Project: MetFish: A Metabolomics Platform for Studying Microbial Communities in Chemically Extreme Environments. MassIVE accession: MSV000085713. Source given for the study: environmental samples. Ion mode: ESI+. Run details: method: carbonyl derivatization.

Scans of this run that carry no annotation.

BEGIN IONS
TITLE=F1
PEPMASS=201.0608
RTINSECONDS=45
144.081 2
157.011 4
168.081 5
169.089 27
177.059 1
179.035 8
184.066 1
185.074 2
186.037 1
187.046 1
193.045 1
194.051 1
201.061 100
END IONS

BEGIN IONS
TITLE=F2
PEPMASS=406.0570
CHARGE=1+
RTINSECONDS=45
202.068 4
217.055 79
218.059 4
273.037 100
274.040 6
299.052 21
308.105 11
309.113 8
310.122 83
311.125 8
327.072 5
342.094 57
343.097 7
406.056 6
END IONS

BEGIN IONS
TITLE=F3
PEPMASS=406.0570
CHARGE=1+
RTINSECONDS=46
217.055 98
218.059 5
233.033 4
273.037 100
274.041 9
299.052 23
308.106 11
309.113 7
310.122 91
311.124 8
327.069 5
342.095 56
343.099 6
406.055 9
END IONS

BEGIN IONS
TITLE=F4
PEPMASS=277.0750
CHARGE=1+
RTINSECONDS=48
133.050 3
144.081 6
157.049 25
157.076 8
158.096 7
159.091 10
168.081 4
169.076 15
170.084 32
183.091 3
185.107 100
186.111 9
END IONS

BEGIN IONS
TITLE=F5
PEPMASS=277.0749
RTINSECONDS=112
129.018 4
133.049 6
144.081 3
157.049 69
157.076 6
158.096 6
159.091 8
169.076 9
170.084 23
185.107 100
186.111 7
234.045 3
235.169 4
END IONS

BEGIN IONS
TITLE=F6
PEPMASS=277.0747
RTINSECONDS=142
133.049 5
144.081 3
157.049 61
157.076 5
158.096 6
159.091 8
169.076 8
170.084 22
185.107 100
186.111 8
235.169 4
END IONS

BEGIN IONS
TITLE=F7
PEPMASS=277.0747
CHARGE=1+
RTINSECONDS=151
115.039 3
129.018 7
133.050 9
143.060 4
144.081 4
157.049 78
157.076 9
158.096 8
159.092 12
169.076 16
170.084 33
185.107 100
186.111 8
235.169 8
END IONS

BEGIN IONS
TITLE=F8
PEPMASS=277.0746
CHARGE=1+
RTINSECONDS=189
115.958 7
129.018 5
133.050 7
144.081 4
157.049 54
157.076 9
158.096 8
159.091 13
168.080 4
169.076 16
170.084 35
185.107 100
186.111 7
235.170 6
END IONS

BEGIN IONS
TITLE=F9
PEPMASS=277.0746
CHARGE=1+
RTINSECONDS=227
115.958 14
129.018 8
133.050 13
133.968 11
149.940 10
157.049 95
157.076 9
158.096 7
159.091 12
169.076 18
170.084 32
185.107 100
186.111 8
235.169 8
END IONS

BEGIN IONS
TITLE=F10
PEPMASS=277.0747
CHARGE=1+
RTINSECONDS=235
115.958 9
131.930 4
133.050 5
133.968 5
144.081 6
157.049 40
157.076 8
158.096 7
159.091 12
169.076 16
170.084 32
185.107 100
186.111 8
235.169 5
END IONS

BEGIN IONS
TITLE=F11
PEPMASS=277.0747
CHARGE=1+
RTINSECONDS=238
115.958 10
131.930 7
133.049 6
133.968 6
144.081 5
149.940 8
157.049 47
157.076 9
158.096 8
159.091 10
169.076 14
170.084 31
185.107 100
186.111 9
END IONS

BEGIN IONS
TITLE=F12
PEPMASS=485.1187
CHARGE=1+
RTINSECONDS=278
160.112 22
170.096 25
174.091 26
251.061 79
325.091 37
341.087 34
342.094 24
359.096 23
360.105 23
376.100 32
389.134 25
404.156 100
418.134 35
420.151 30
END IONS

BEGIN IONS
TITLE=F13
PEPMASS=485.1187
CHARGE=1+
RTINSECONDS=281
160.112 26
170.096 28
251.061 75
325.092 39
341.086 37
342.093 26
359.098 24
360.105 29
376.099 27
389.134 27
404.156 100
418.134 38
419.141 25
420.150 41
END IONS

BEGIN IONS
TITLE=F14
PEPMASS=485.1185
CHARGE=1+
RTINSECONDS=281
160.112 24
170.096 32
174.091 22
251.061 80
325.091 35
341.086 39
342.094 31
360.105 29
376.098 30
389.133 23
404.156 100
418.133 37
419.142 25
420.151 30
END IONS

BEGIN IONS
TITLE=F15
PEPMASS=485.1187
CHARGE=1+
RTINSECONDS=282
170.096 37
251.061 76
325.092 32
341.087 44
342.093 29
359.096 25
360.105 31
376.099 30
389.132 27
404.156 100
405.118 23
418.135 40
419.141 25
420.148 38
END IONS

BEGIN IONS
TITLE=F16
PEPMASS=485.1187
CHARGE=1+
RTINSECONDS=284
160.112 27
170.096 25
174.091 26
251.061 92
325.091 41
341.087 42
342.094 26
359.098 25
360.105 34
376.097 26
389.133 29
404.156 100
418.134 43
420.150 38
END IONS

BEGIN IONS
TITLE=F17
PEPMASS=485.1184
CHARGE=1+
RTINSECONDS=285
160.112 28
170.096 31
174.091 26
251.061 86
325.091 38
341.086 43
342.094 27
360.105 28
376.099 35
389.134 26
404.156 100
418.134 36
419.141 27
420.149 38
END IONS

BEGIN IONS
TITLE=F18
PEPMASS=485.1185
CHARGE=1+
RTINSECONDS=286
160.112 22
170.096 30
174.091 24
251.061 83
325.092 29
341.087 36
342.093 29
359.097 20
360.105 30
376.099 25
389.133 27
404.155 100
418.133 27
420.150 28
END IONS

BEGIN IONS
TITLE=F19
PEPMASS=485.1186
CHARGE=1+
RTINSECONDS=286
160.112 28
170.096 27
174.091 23
251.061 76
325.091 25
341.087 39
342.094 23
360.106 29
376.099 26
389.133 24
404.156 100
418.134 34
420.150 29
485.120 23
END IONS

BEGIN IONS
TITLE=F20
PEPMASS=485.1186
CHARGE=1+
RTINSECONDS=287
170.096 37
251.061 78
325.092 36
341.086 51
342.094 25
360.106 38
376.099 35
389.134 25
404.156 100
405.117 26
418.134 46
419.141 28
420.149 36
485.123 25
END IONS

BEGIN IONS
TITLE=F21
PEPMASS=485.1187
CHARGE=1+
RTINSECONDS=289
160.112 21
170.096 31
251.061 78
325.092 30
341.087 36
342.094 35
359.098 22
360.104 34
376.098 30
404.155 100
418.134 30
419.140 22
420.151 32
485.120 25
END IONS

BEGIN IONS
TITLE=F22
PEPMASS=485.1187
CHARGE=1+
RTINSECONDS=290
160.112 21
170.096 25
174.091 23
251.061 78
325.092 34
341.086 34
342.094 24
359.097 22
360.106 31
376.099 28
389.133 24
404.156 100
418.134 34
420.150 29
END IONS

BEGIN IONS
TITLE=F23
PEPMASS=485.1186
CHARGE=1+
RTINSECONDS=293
170.096 29
251.061 69
325.092 36
341.087 35
342.093 31
359.098 26
360.106 27
376.100 28
389.133 26
404.156 100
418.134 30
419.141 22
420.151 31
485.120 21
END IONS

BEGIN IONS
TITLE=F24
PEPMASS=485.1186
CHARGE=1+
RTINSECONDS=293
160.112 24
170.096 40
174.091 23
251.061 88
325.092 33
341.087 46
342.093 30
359.097 23
360.105 30
376.099 30
389.133 27
404.156 100
418.135 36
420.150 34
END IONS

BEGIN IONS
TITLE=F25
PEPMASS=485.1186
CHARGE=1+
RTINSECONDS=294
160.112 24
170.096 36
174.091 22
251.061 91
325.092 31
341.087 46
342.094 35
359.096 26
360.104 31
376.098 32
389.134 30
404.156 100
418.134 35
420.150 35
END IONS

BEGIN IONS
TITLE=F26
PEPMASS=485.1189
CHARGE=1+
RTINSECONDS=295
160.112 22
170.096 32
174.091 22
251.061 78
325.091 37
341.087 39
342.094 34
359.097 21
360.105 32
376.100 28
389.133 23
404.156 100
418.135 32
420.149 27
END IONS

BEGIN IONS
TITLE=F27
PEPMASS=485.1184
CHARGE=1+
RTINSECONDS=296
160.112 22
170.096 27
251.061 70
325.092 35
341.087 34
342.093 32
359.096 23
360.105 29
376.099 30
389.132 27
404.156 100
418.133 32
420.150 31
485.121 22
END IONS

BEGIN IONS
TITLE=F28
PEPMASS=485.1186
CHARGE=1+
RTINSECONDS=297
160.112 21
170.096 36
251.061 76
325.091 32
341.086 32
342.094 28
359.096 21
360.105 25
376.099 26
389.133 22
404.155 100
418.135 34
420.150 27
485.119 20
END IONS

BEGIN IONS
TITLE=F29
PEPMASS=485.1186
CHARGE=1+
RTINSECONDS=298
160.112 21
170.096 24
174.091 22
251.061 69
325.091 32
341.086 34
342.095 27
359.097 22
360.105 30
376.098 25
389.132 24
404.156 100
418.134 33
420.150 30
END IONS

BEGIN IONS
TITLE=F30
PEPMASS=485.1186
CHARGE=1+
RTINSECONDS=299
160.112 27
170.096 33
174.091 24
251.061 83
325.092 32
341.086 38
342.094 27
359.097 23
360.105 27
376.099 26
389.132 34
404.156 100
418.134 28
420.149 31
END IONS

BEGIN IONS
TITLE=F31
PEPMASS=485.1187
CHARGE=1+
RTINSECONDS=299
160.112 27
170.096 32
174.091 23
251.061 76
325.091 33
341.087 41
342.093 26
359.097 25
360.105 27
376.099 29
404.155 100
418.134 36
419.141 23
420.150 29
END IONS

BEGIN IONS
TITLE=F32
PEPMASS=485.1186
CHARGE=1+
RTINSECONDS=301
160.112 21
170.096 32
174.091 23
251.061 84
325.091 22
341.086 33
342.093 27
359.097 25
360.105 29
376.098 24
389.132 28
404.156 100
418.134 29
420.150 27
END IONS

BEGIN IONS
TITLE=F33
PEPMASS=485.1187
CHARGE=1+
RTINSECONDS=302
170.096 27
174.091 21
251.061 77
325.091 26
341.087 35
342.093 30
359.097 21
360.106 28
376.098 27
389.133 25
404.156 100
418.134 32
419.141 23
420.150 30
END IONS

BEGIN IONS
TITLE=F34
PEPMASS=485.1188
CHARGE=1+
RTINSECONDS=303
160.112 26
170.096 28
251.061 76
325.092 34
341.086 43
342.095 21
359.097 25
360.104 31
376.099 23
389.133 21
404.156 100
405.117 21
418.135 32
420.149 35
END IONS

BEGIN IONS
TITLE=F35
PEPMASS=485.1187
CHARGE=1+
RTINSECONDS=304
160.112 24
170.096 32
174.091 22
251.061 73
325.092 39
341.087 41
342.094 31
359.097 27
360.106 37
376.099 29
389.133 26
404.156 100
418.134 34
420.150 28
END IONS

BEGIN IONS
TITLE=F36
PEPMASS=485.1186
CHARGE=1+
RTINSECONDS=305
160.112 23
170.096 31
251.061 76
325.092 31
341.086 40
342.094 26
359.097 23
360.106 34
376.099 28
389.132 27
404.155 100
418.135 31
419.142 21
420.149 30
END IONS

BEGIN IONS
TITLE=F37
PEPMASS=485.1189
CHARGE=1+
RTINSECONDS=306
160.112 25
170.096 39
211.123 21
251.061 78
325.092 36
341.087 42
342.095 33
360.105 35
376.098 32
389.134 28
404.156 100
418.135 40
419.141 26
420.150 33
END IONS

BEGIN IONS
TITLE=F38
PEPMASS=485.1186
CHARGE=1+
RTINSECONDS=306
160.112 24
170.096 33
251.061 70
325.091 37
341.087 45
342.094 24
359.096 23
360.105 28
376.099 25
389.133 29
404.156 100
418.134 36
419.141 25
420.150 34
END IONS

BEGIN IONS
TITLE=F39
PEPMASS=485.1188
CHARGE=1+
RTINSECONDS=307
160.112 27
170.096 33
174.091 23
251.061 79
325.091 24
341.087 36
342.094 31
359.097 22
360.106 30
376.098 31
389.134 25
404.156 100
418.133 34
420.149 30
END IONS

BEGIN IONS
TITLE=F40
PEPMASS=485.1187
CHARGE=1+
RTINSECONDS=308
160.112 27
170.096 34
174.091 23
251.061 87
325.091 25
341.086 35
342.094 26
359.096 26
360.105 34
376.098 25
389.133 29
404.156 100
418.134 33
420.150 29
END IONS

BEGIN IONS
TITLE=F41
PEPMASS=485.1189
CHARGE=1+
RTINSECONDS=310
160.112 23
170.096 29
174.091 21
251.061 67
325.091 28
341.086 34
342.095 26
360.106 28
376.099 26
389.133 27
404.156 100
418.134 36
419.141 24
420.149 37
END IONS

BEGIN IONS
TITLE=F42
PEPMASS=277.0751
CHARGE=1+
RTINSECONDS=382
115.958 7
129.018 5
133.050 8
133.968 6
144.081 5
157.049 68
157.076 8
158.096 7
159.091 11
169.076 15
170.084 31
185.107 100
186.110 8
235.169 5
END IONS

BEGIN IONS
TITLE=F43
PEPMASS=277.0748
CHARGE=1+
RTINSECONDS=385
115.958 10
133.050 6
133.968 5
144.081 5
157.050 56
157.076 7
158.096 7
159.091 12
168.080 4
169.076 14
170.084 33
185.107 100
186.111 8
235.170 4
END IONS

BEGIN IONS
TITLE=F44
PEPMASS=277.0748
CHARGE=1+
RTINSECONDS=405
115.958 5
133.049 5
143.060 3
144.081 6
157.049 36
157.076 8
158.096 8
159.091 12
169.076 16
170.084 32
183.091 5
185.107 100
186.110 8
END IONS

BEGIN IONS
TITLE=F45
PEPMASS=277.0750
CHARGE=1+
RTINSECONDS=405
115.958 4
129.018 4
133.049 6
144.081 6
157.049 46
157.076 8
158.096 8
159.091 12
169.076 15
170.084 33
183.091 4
185.107 100
186.110 8
235.169 3
END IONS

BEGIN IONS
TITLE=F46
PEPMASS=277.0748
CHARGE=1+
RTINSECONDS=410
115.958 4
133.050 4
143.060 4
144.081 5
157.049 38
157.076 7
158.096 7
159.091 13
168.081 3
169.076 15
170.084 32
183.091 5
185.107 100
186.111 8
END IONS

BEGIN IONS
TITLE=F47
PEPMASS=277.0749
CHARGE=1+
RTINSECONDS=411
115.958 4
133.050 5
143.060 4
144.081 6
157.049 45
157.076 7
158.096 9
159.091 13
168.081 4
169.076 17
170.084 35
183.091 5
185.107 100
186.110 8
END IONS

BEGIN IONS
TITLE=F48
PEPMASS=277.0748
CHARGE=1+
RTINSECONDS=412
144.081 5
157.049 22
157.076 8
158.096 7
159.091 11
168.081 3
169.076 15
170.084 31
185.107 100
186.111 8
END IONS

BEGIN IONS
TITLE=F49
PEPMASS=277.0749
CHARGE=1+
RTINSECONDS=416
129.018 3
133.049 5
144.081 5
157.049 39
157.076 9
158.096 7
159.091 11
168.081 3
169.076 14
170.084 34
183.091 5
185.107 100
186.111 8
END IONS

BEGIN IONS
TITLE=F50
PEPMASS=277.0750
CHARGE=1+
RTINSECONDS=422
133.049 4
143.060 3
144.081 5
157.050 32
157.076 8
158.096 7
159.091 11
168.081 3
169.076 15
170.084 32
183.091 4
185.107 100
186.111 8
END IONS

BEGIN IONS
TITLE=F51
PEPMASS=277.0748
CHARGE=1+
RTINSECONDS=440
129.018 4
133.050 6
144.081 5
157.049 50
157.076 8
158.096 8
159.091 13
168.081 4
169.076 17
170.084 32
183.091 5
185.107 100
186.111 8
235.168 4
END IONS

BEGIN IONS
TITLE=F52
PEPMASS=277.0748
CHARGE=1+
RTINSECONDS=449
133.049 5
143.060 4
144.081 5
157.049 43
157.076 8
158.096 8
159.091 12
168.081 4
169.076 20
170.084 35
183.091 4
185.107 100
186.111 7
235.169 4
END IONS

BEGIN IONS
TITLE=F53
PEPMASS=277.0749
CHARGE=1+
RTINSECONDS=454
129.018 4
133.049 6
144.081 5
157.050 49
157.076 7
158.096 7
159.091 11
168.080 3
169.076 19
170.084 37
183.091 4
185.107 100
186.111 7
235.169 3
END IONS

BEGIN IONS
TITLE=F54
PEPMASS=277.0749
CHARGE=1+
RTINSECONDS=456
129.018 3
133.049 4
143.060 4
144.081 5
157.049 31
157.076 9
158.096 9
159.091 11
168.080 4
169.076 18
170.084 36
183.091 4
185.107 100
186.111 9
END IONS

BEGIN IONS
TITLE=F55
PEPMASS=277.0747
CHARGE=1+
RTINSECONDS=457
133.050 5
144.081 5
157.050 40
157.076 9
158.096 8
159.091 13
168.081 3
169.076 18
170.084 39
183.091 4
185.107 100
186.111 7
234.045 3
235.170 4
END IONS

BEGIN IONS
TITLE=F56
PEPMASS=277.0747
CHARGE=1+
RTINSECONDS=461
129.018 4
133.049 5
143.060 4
144.081 6
157.049 42
157.076 8
158.096 9
159.091 12
168.081 4
169.076 18
170.084 39
183.091 4
185.107 100
186.110 9
END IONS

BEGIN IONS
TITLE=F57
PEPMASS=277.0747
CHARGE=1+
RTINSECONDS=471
143.060 4
144.081 5
157.049 25
157.076 8
158.096 8
159.091 12
168.081 3
169.076 16
170.084 33
183.091 4
185.107 100
186.110 7
END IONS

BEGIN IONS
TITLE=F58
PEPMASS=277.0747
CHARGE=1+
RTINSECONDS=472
129.018 4
133.050 5
143.060 3
144.081 5
157.049 37
157.076 7
158.096 8
159.091 12
168.081 4
169.076 17
170.084 34
183.092 5
185.107 100
186.110 8
END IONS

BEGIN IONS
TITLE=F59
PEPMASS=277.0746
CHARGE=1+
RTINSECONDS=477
129.018 3
133.049 4
143.060 3
144.081 5
157.049 28
157.076 8
158.096 8
159.091 12
168.080 3
169.076 16
170.084 33
183.092 4
185.107 100
186.111 7
END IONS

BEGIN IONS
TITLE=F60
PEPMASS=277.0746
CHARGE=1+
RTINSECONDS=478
105.018 3
129.018 3
133.050 6
143.060 4
144.081 5
157.049 50
157.076 9
158.096 7
159.091 12
169.076 16
170.084 33
183.091 4
185.107 100
186.111 9
END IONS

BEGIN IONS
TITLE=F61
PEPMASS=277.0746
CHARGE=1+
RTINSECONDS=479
129.018 4
133.049 4
143.060 4
144.080 6
157.049 38
157.076 8
158.096 8
159.091 12
168.080 4
169.076 15
170.084 35
183.091 4
185.107 100
186.110 8
END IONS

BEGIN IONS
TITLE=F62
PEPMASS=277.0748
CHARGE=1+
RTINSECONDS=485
133.050 5
143.060 4
143.073 3
144.081 6
157.050 39
157.076 8
158.096 8
159.091 13
168.081 4
169.076 16
170.084 34
183.092 6
185.107 100
186.111 9
END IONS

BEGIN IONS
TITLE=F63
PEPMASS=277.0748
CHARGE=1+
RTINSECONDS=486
133.050 4
143.060 5
144.081 5
157.049 40
157.076 7
158.096 8
159.091 12
168.081 4
169.076 16
170.084 34
183.091 5
185.107 100
186.110 9
END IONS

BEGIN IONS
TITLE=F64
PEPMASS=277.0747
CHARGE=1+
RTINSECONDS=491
129.018 4
133.049 6
143.060 3
144.081 6
157.049 43
157.076 7
158.096 7
159.091 11
169.076 13
170.084 29
183.092 4
185.107 100
186.110 6
END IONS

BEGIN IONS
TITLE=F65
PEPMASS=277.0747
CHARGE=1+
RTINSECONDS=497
129.018 5
133.049 8
144.081 6
157.049 65
157.076 8
158.096 9
159.091 10
169.076 18
170.084 33
183.092 5
185.107 100
186.111 8
198.116 4
235.169 5
END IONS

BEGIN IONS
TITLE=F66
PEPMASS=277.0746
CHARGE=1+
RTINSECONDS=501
129.018 3
133.049 5
144.081 5
157.049 41
157.076 7
158.096 7
159.092 11
168.081 4
169.076 16
170.084 33
183.091 4
185.107 100
186.110 7
235.169 4
END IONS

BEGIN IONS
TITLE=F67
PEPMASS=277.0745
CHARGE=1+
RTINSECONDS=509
144.081 5
157.050 21
157.076 6
158.096 7
159.091 11
168.081 3
169.076 14
170.084 32
183.091 5
185.107 100
186.111 7
END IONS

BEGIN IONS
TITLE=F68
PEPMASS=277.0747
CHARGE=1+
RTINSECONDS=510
133.050 4
143.060 3
144.081 5
157.050 38
157.076 8
158.096 8
159.091 12
168.081 4
169.076 15
170.084 33
183.092 4
185.107 100
186.111 10
235.169 3
END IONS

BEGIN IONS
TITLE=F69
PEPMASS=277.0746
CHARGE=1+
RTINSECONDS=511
129.018 3
133.049 6
144.081 4
157.049 46
157.076 8
158.096 7
159.091 11
168.081 3
169.076 15
170.084 33
183.091 3
185.107 100
186.110 7
235.169 4
END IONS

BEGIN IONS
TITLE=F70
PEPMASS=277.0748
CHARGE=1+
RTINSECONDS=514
129.018 4
133.049 5
144.081 5
157.049 41
157.076 7
158.096 8
159.091 11
168.081 5
169.076 14
170.084 32
183.092 4
185.107 100
186.110 9
235.169 4
END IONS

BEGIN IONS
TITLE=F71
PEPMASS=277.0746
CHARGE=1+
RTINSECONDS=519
129.018 4
133.049 5
144.081 5
157.049 46
157.076 8
158.096 8
159.091 11
169.076 16
170.084 31
183.092 4
185.107 100
186.110 7
204.048 4
235.169 4
END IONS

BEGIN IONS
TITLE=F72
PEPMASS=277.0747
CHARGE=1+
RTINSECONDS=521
129.018 4
133.050 5
143.060 3
144.081 5
157.049 47
157.076 7
158.096 8
159.091 10
168.081 4
169.076 15
170.084 34
183.092 5
185.107 100
186.111 8
END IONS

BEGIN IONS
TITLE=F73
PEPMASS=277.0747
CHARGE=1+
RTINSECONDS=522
129.018 4
133.050 4
143.060 4
144.081 5
157.050 32
157.076 7
158.096 7
159.091 11
168.080 4
169.076 16
170.084 33
183.092 4
185.107 100
186.111 7
END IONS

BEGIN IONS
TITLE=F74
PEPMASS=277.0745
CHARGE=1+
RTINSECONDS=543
143.060 3
144.081 6
157.049 22
157.076 8
158.096 8
159.091 12
168.080 3
169.076 15
170.084 33
183.092 3
185.107 100
186.110 8
END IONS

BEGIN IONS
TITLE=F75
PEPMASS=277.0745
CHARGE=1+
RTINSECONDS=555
143.060 4
144.081 4
157.049 21
157.076 8
158.096 9
159.091 13
168.081 3
169.076 14
170.084 31
183.092 4
185.107 100
186.111 8
204.048 3
END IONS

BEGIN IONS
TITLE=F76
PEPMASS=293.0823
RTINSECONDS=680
132.081 4
160.076 10
170.096 35
171.104 100
174.091 31
175.099 5
186.091 3
202.086 3
203.094 38
234.058 10
236.074 25
279.067 3
END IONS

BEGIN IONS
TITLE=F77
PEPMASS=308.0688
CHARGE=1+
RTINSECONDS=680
170.096 39
171.104 9
174.091 13
185.107 4
186.091 10
202.086 4
234.058 11
235.066 8
293.083 100
294.086 10
END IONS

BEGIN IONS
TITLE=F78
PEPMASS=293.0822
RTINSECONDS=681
132.081 5
160.076 10
170.096 34
171.104 100
174.091 32
175.099 5
186.091 3
202.086 3
203.094 40
234.058 9
236.074 25
279.067 4
END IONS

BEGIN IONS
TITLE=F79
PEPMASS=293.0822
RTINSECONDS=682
132.081 4
160.076 10
170.096 34
171.104 100
174.091 33
175.099 5
186.091 3
202.086 3
203.094 39
234.058 10
236.074 25
279.067 4
END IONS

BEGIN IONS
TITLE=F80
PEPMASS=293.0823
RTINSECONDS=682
132.081 5
160.076 10
170.096 35
171.104 100
174.091 32
175.099 5
186.091 4
202.086 3
203.094 38
234.058 10
236.074 25
279.067 4
293.082 3
END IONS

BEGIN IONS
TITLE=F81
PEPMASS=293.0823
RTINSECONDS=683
132.081 5
160.076 10
170.096 34
171.104 100
174.091 32
175.099 5
186.091 3
202.086 4
203.094 39
234.058 10
236.074 26
279.067 4
END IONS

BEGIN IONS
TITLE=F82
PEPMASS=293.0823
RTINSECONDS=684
132.081 5
160.076 10
170.096 33
171.104 100
174.091 31
175.099 4
186.091 3
202.086 3
203.094 40
234.058 10
236.074 25
279.067 4
END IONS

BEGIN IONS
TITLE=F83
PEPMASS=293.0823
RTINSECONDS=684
132.081 5
160.076 10
170.096 33
171.104 100
174.091 32
175.099 5
186.091 3
188.070 3
202.086 3
203.094 40
234.058 9
236.074 25
279.067 4
END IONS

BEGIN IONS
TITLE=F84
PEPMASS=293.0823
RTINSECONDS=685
132.081 5
160.076 10
170.096 32
171.104 100
174.091 31
175.099 5
186.091 3
202.086 3
203.094 40
234.058 9
236.074 26
279.067 4
END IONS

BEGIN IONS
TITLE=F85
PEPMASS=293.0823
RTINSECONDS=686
132.081 4
160.076 10
170.096 34
171.104 100
174.091 33
175.099 5
186.091 3
202.086 3
203.094 40
234.058 10
236.074 26
279.067 4
END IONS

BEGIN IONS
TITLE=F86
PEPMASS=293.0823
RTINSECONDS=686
132.081 5
160.076 10
170.096 36
171.104 100
174.091 32
175.099 5
186.091 4
202.086 4
203.094 39
234.058 10
236.074 26
279.067 4
293.082 4
END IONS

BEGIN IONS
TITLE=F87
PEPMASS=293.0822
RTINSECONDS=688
132.081 5
160.076 10
170.096 35
171.104 100
174.091 32
175.099 5
186.091 4
202.086 4
203.094 37
234.058 10
236.074 25
279.067 4
293.082 4
END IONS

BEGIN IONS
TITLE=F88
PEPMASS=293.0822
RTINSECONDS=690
132.081 5
160.076 11
170.096 33
171.104 100
174.091 33
175.099 5
186.091 3
202.086 3
203.094 39
234.058 10
236.074 24
279.067 4
END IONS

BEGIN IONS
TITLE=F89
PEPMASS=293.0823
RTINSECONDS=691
132.081 5
160.076 10
170.096 35
171.104 100
174.091 32
175.099 5
186.091 3
188.070 3
202.086 4
203.094 41
234.058 10
236.074 26
279.067 4
293.082 3
END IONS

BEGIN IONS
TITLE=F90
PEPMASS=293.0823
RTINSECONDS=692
132.081 5
160.076 10
170.096 34
171.104 100
174.091 31
175.099 5
186.091 4
202.086 3
203.094 38
234.058 10
236.074 25
279.067 4
293.083 3
END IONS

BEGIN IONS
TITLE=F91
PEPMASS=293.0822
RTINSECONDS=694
132.081 4
160.076 9
170.096 32
171.104 100
174.091 30
175.099 5
186.091 4
202.086 3
203.094 37
234.058 10
236.074 25
279.067 4
293.082 3
END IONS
